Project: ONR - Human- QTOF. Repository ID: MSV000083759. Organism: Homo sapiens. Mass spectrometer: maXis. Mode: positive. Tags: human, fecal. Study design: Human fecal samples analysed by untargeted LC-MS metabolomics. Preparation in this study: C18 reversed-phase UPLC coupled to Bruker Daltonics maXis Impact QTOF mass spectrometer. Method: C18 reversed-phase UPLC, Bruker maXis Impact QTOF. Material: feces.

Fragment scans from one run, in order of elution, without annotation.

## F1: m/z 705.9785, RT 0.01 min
644.0117 999
705.9794 686
602.0188 517
645.0115 162
582.0103 135
84.9587 108
685.9736 100
603.0184 62
518.0089 48

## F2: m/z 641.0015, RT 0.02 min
602.0240 999
603.0276 247
540.0039 179
371.9680 105
477.9895 97
637.9732 97

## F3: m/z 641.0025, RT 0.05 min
602.0215 999
603.0256 135
582.0164 104
455.9831 76
539.9977 73
619.9677 72

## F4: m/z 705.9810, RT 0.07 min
644.0096 999
705.9843 715
602.0242 384
645.0038 134
582.0145 78
603.0332 69
685.9831 67
84.9591 48
158.9635 45
622.0259 43
502.8536 43

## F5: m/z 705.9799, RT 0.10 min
644.0103 999
705.9843 519
602.0214 331
645.0102 120
84.9573 52
685.9775 45
622.0234 44

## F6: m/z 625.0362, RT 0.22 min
622.0289 999
623.0322 182
540.0060 113
477.9899 46

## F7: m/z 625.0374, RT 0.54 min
622.0286 999
623.0317 179
540.0061 110
477.9884 43

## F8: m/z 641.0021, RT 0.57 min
602.0238 999
603.0216 199
563.0093 145
538.0094 144
540.0088 133
637.9755 124
582.0206 120

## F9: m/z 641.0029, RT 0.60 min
602.0243 999
603.0201 230
517.9998 132
582.0159 131

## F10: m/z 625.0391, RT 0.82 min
622.0287 999
623.0314 181
540.0060 114
477.9899 41

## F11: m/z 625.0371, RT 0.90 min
622.0287 999
623.0314 185
540.0059 116
477.9897 40

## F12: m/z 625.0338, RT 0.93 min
622.0289 999
623.0316 182
540.0060 114
477.9894 42

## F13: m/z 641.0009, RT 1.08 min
602.0225 999
603.0312 136
637.9557 98
582.0107 92

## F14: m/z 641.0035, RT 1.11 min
602.0210 999
603.0250 156
518.0116 110
582.0080 94

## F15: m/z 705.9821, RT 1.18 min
644.0102 999
705.9830 607
602.0230 380
645.0187 160
685.9656 91
158.9621 61
646.0075 54
582.0062 49
686.9744 48

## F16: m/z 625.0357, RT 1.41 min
622.0290 999
623.0322 180
540.0067 108
477.9892 41

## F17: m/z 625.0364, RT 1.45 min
622.0291 999
623.0319 181
540.0061 117
477.9896 41

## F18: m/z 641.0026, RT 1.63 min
602.0187 999
582.0128 253
603.0141 212
518.0043 119

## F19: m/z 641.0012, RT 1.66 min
602.0222 999
276.4784 125
637.9753 111
518.0170 107

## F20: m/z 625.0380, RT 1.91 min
622.0289 999
623.0320 177
540.0055 115

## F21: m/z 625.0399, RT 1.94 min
622.0287 999
623.0316 179
540.0060 114
477.9895 43

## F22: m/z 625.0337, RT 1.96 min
622.0290 999
623.0325 173
540.0062 105
477.9899 41

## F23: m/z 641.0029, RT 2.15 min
602.0212 999
582.0154 457
603.0237 197
622.0269 139
540.0111 136
542.0015 131
322.8966 119
288.9189 109

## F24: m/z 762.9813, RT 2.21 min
140.0683 999
721.9554 179
739.9617 160
695.9692 125
677.9563 104
722.9687 57
602.0349 52
226.9502 49
141.0712 48
643.9985 47
706.0093 43

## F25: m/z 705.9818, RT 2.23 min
644.0089 999
705.9869 540
602.0258 390
645.0273 81
517.9977 76
657.9841 61
685.9739 57
226.9512 56
603.0255 45

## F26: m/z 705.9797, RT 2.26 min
644.0126 999
705.9805 582
602.0228 359
645.0128 141
685.9789 90
582.0173 75
622.0304 71
603.0223 49

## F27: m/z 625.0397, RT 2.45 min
622.0289 999
623.0321 186
540.0059 114
477.9887 41

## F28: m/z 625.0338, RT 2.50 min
622.0289 999
623.0316 180
540.0060 122
477.9896 42

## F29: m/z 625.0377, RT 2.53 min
622.0290 999
623.0320 183
540.0062 113
477.9897 44

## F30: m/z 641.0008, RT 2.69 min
602.0244 999
603.0215 217
582.0178 141
637.9684 112
455.9834 110
393.9780 98

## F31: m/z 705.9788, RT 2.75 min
644.0108 999
705.9773 510
602.0261 288
645.0139 185
603.0295 76
582.0140 46

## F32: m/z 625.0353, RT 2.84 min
622.0286 999
623.0312 181
540.0060 110
477.9890 43

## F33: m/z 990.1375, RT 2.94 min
369.1151 999
644.0093 216
370.1200 174
371.1212 61
387.1271 46

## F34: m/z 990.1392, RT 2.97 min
369.1147 999
370.1196 175
644.0098 160

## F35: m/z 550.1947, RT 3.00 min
303.0862 999
304.0881 174
151.0386 165

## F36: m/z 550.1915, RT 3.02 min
303.0863 999
151.0376 222
304.0897 173

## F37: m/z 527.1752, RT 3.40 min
527.1736 999
465.1709 187
329.0843 180
383.1311 103
221.0775 88
467.1536 85
220.0705 71
330.0840 41
185.0455 37
466.1789 33
129.1028 31
227.0556 28
425.1452 27
313.0929 26
140.0737 25
468.1490 23
267.0830 23
384.1288 22

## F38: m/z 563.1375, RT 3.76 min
563.1370 999
365.0822 363
221.0414 104
366.0879 86
181.0495 61
220.0312 39
129.1004 37
203.0347 34

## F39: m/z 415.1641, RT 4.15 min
245.0695 999
263.0799 690
227.0591 633
209.0492 220
281.0896 73
246.0705 72
264.0795 69
228.0629 64
415.1675 62
171.0315 53

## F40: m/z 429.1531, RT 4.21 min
232.0705 999
429.1506 420
426.2145 213
234.0873 170
426.7182 170
233.0783 128
245.0764 88
149.0618 65
218.0488 65
427.2474 53

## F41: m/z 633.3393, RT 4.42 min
633.3381 999
344.1719 614
343.1650 356
469.2580 228
630.3292 99
630.8285 79
345.1786 76
181.0503 74
631.3182 70
512.2383 55
236.0669 43
349.0333 43

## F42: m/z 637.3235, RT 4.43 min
344.1734 999
637.3267 358
343.1649 338
469.2546 255
602.0247 181
345.1767 179
633.8436 179
512.2398 174
634.3414 107
470.2545 63
271.1460 41
468.2503 40

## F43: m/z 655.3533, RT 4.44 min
655.3510 999
652.3383 137
205.0466 94
652.8425 85
429.1443 40
437.2308 39
653.3309 36
415.1281 30
305.1539 29
249.0716 29

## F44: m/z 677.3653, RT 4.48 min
677.3629 999
674.3557 71
674.8589 48
355.0418 28
675.3555 24
137.0603 23
356.0481 19
173.0816 18

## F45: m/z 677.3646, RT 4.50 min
677.3618 999
133.0850 138
333.0624 63
674.3522 63
177.1162 53
175.0926 45
355.0390 45
674.8575 43
675.3529 38

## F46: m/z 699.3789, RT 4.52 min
699.3765 999
644.0044 86
696.3737 71
696.8707 58
133.0842 48
622.0195 31
261.1297 23
199.0911 21
201.1266 21
131.0699 20

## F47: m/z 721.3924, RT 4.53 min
721.3901 999
718.3792 125
718.8862 70
89.0620 30
719.3765 28
177.1089 24
262.9219 19

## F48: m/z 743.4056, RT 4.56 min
743.4030 999
740.3946 80
740.9011 62
133.0842 51
741.4014 31
111.0447 22
741.2620 21
741.2148 20
200.9549 18
226.9480 18

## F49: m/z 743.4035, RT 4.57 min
743.4033 999
740.8928 69
740.3904 67
133.0859 34
525.2898 34
437.2344 32
89.0597 27
741.3982 23
622.0375 21
303.0879 20
578.2229 19
696.2421 16
287.1572 16
393.2185 16

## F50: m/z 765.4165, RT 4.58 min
765.4168 999
762.4111 106
762.9132 89
89.0608 47
763.4180 43
622.0331 39
481.2452 37
155.0678 36
177.1139 32
133.0849 30
677.9743 30

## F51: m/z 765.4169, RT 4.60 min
765.4165 999
762.9069 71
763.4097 42
762.4139 34
525.2888 25
177.1104 24
288.9182 19
89.0596 19
140.0694 15
393.2059 15

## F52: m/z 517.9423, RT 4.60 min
517.9427 999
393.2128 245
516.2730 202
515.9308 194
481.2659 193
515.2369 158
425.0892 148
89.0567 132
277.0887 132
86.0947 124
454.2130 123

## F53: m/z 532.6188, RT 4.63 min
532.6129 999
530.6175 265
530.9469 149
133.0857 147
393.2064 147
437.2403 144
144.0752 119
481.2598 116
89.0595 79
525.2995 76
261.0692 73

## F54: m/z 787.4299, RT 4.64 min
787.4286 999
784.4147 107
133.0857 87
89.0594 56
784.2446 47
481.2604 40
784.9219 33
569.3083 27
177.1100 25
785.9252 25
785.4376 24
785.2399 24

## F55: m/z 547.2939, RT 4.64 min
547.2915 999
545.2839 253
525.2847 73
545.6261 73
481.2643 68
393.2083 63
545.2056 63
305.1442 59
273.1017 54
89.0585 52
191.0376 52
494.0095 52

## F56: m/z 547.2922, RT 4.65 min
547.2919 999
545.2906 129
545.6171 106
525.2830 101
437.2311 98
393.2086 84
481.2546 84
545.2527 83
349.1848 68
305.1614 62
206.9287 59
87.0431 58
261.1298 52
162.9167 51

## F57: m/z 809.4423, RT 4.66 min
809.4436 999
806.9340 68
133.0868 65
806.3094 51
807.4322 36
806.4283 34

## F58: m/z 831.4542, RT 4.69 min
831.4529 999
828.4462 73
828.9475 62
133.0977 53
644.0058 51
525.2885 47

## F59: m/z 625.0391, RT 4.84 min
622.0288 999
623.0319 191
540.0059 118
477.9892 45

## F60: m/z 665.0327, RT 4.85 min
622.0311 999
665.0304 237
623.0320 106
663.3595 99
440.1362 94
663.0157 71
652.3496 65
602.0221 57
663.2734 54
539.9998 51

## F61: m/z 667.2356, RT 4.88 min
622.0311 999
667.2378 455
440.1427 141
623.0310 132
665.3597 108
540.0065 46
664.6901 41

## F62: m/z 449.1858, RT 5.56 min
204.0431 999
278.1379 692
124.0861 539
150.0546 517
216.1377 450
449.1851 439
134.0603 422
186.0330 319
225.1136 270
218.1540 212
104.0501 201
99.0799 127
289.0739 111
162.1273 108
212.1043 108
217.1420 102
234.1505 100
279.1420 93

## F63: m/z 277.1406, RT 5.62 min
201.0459 999
219.0566 567
173.0516 118
277.1371 106
202.0479 76
230.9560 73
220.0598 56

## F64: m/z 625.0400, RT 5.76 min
622.0288 999
623.0314 177
540.0062 111
477.9897 41

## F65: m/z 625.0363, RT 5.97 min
622.0287 999
623.0319 178
540.0060 118
477.9897 45

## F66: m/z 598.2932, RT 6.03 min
598.2911 999
409.1815 531
423.1974 462
437.2090 334
595.3393 283
596.3439 227
227.1293 151
211.0925 145
251.1233 142
410.1884 137
149.0945 128
123.0804 127
438.2193 118
197.0798 116

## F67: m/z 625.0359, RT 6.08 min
622.0287 999
623.0315 180
540.0057 112
477.9898 43

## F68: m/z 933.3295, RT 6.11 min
933.3295 999
177.0526 52
226.9501 52
563.2450 43

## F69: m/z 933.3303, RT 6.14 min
933.3341 999
739.2693 63
740.2618 61
226.9557 54

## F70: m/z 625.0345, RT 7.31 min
622.0286 999
623.0318 175
540.0057 115
477.9897 45

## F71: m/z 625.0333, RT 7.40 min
622.0286 999
623.0319 181
540.0057 112
477.9883 43

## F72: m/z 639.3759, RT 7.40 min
639.3722 999
637.3597 67
596.0195 57
595.6804 49
339.1841 37
495.2500 34
365.1310 32
595.3610 32
636.3526 27
177.1129 27

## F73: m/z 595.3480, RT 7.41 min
595.3460 999
593.3414 81
133.0847 40
551.3148 39
451.2303 35
365.1400 31
363.1757 29
593.6758 27
593.4074 26
551.6537 25
165.0888 25
567.3039 24
121.0635 23
147.0813 23
89.0584 23
419.1808 23
85.0999 22
193.0889 21

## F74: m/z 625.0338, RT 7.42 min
622.0286 999
623.0313 176
540.0057 116
477.9892 48
